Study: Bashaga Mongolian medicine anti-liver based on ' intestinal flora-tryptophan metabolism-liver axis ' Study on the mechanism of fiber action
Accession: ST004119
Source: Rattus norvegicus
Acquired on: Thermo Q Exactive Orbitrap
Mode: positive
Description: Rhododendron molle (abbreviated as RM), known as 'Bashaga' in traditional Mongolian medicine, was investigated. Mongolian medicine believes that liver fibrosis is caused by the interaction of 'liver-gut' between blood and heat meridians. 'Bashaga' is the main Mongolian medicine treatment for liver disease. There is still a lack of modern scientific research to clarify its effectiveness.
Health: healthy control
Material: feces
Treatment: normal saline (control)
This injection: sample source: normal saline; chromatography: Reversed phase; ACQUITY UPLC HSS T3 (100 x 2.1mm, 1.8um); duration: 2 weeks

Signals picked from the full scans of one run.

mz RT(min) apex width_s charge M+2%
326.3784 8.19 1.1e5 39 - -
484.3426 8.22 2.1e6 9 - -
312.6874 8.22 1.6e6 7 - -
349.1550 8.22 1.0e6 7 - -
245.1903 8.22 9.9e5 7 - -
501.3559 8.22 9.6e5 9 1 -
303.7010 8.22 8.4e5 7 - -
510.3558 8.22 8.3e5 7 - -
259.2059 8.22 7.4e5 9 - -
649.4654 8.22 6.7e5 11 1 -
203.1798 8.22 6.6e5 9 - -
225.0911 8.22 6.0e5 7 - -
331.2631 8.22 5.9e5 7 - -
176.1562 8.22 5.5e5 7 - -
217.1955 8.22 5.3e5 9 - -
391.3212 8.22 5.0e5 11 - -
339.2896 8.22 4.8e5 11 - -
215.1796 8.22 4.6e5 7 - -
209.0963 8.22 4.4e5 13 - -
499.3773 8.22 4.3e5 28 1 -
203.1068 8.22 3.5e5 17 - -
327.2683 8.22 3.3e5 7 - -
647.4500 8.22 3.3e5 13 - -
503.3360 8.22 3.2e5 11 1 -
431.3143 8.22 3.0e5 11 - -
601.3336 8.22 2.8e5 17 - -
679.4760 8.22 2.6e5 13 - -
367.2635 8.22 2.6e5 9 - -
231.2109 8.22 2.4e5 17 - -
461.3631 8.22 2.4e5 11 - -
339.2687 8.22 2.2e5 9 - -
163.0756 8.22 2.1e5 15 - -
241.1953 8.22 2.1e5 26 - -
485.3258 8.22 2.0e5 11 - -
501.3194 8.22 1.9e5 15 - -
531.3671 8.22 1.7e5 26 - -
431.3528 8.22 1.7e5 22 - -
477.3200 8.22 1.6e5 15 - -
739.3773 8.22 1.5e5 17 - -
479.3360 8.22 1.5e5 22 - -
575.3928 8.22 1.4e5 11 - -
131.0858 8.22 1.4e5 26 - -
514.3228 8.22 1.3e5 22 - -
397.3833 8.26 1.6e6 26 1 -
357.2791 8.26 1.1e6 15 1 -
498.3641 8.26 1.1e6 9 - -
478.2935 8.26 1.0e6 11 - -
371.2949 8.26 5.5e5 7 - -
316.1835 8.26 3.1e5 24 2 -
233.1902 8.26 2.9e5 11 - -
305.2477 8.26 2.4e5 46 - -
500.2751 8.26 2.3e5 9 - -
549.3759 8.26 2.3e5 9 - -
505.3515 8.26 1.9e5 22 - -
511.3400 8.26 1.6e5 15 - -
235.2059 8.26 1.6e5 15 - -
445.2777 8.26 1.5e5 26 - -
517.3890 8.26 1.3e5 13 - -
483.3455 8.26 1.2e5 13 - -
146.0603 8.30 1.9e6 13 - -
192.0657 8.30 1.3e6 13 1 -
306.2794 8.30 1.3e6 11 1 -
497.3242 8.30 1.2e6 9 1 -
548.3378 8.30 7.8e5 9 1 -
588.3301 8.30 5.5e5 13 - -
508.3770 8.30 4.9e5 7 1 -
174.0553 8.30 3.2e5 11 - -
133.0332 8.30 1.9e5 95 - -
418.7715 8.30 1.9e5 57 - -
481.3294 8.30 1.9e5 13 - -
748.4462 8.30 1.8e5 72 - -
440.3241 8.30 1.7e5 9 - -
429.2994 8.30 1.2e5 15 - -
454.3380 8.33 1.4e6 9 - -
421.3469 8.33 8.7e5 11 1 -
566.3478 8.33 3.8e5 11 - -
166.9910 8.33 2.8e5 163 - -
393.3517 8.33 1.8e5 9 - -
349.2353 8.37 4.1e5 26 - -
423.3261 8.41 2.0e6 17 1 -
383.2947 8.41 1.5e6 9 1 -
410.3117 8.41 1.5e6 11 1 -
177.1641 8.41 9.9e5 9 - -
774.4843 8.41 8.7e5 15 1 -
401.3055 8.41 8.1e5 9 - -
369.2793 8.41 7.9e5 7 - -
387.2897 8.41 7.8e5 9 - -
399.2721 8.41 6.5e5 9 - -
485.3092 8.41 4.4e5 15 - -
247.1695 8.41 4.1e5 11 - -
359.2792 8.41 3.4e5 9 - -
760.5048 8.41 2.6e5 11 - -
844.4898 8.41 2.0e5 26 - -
375.2286 8.41 1.8e5 11 - -
233.1539 8.41 1.7e5 9 - -
579.2938 8.41 1.6e5 9 - -
142.9914 8.41 1.3e5 30 - -
111.0244 8.41 1.2e5 17 - -
351.2896 8.44 8.0e5 9 - -
319.2249 8.44 3.2e5 26 - -
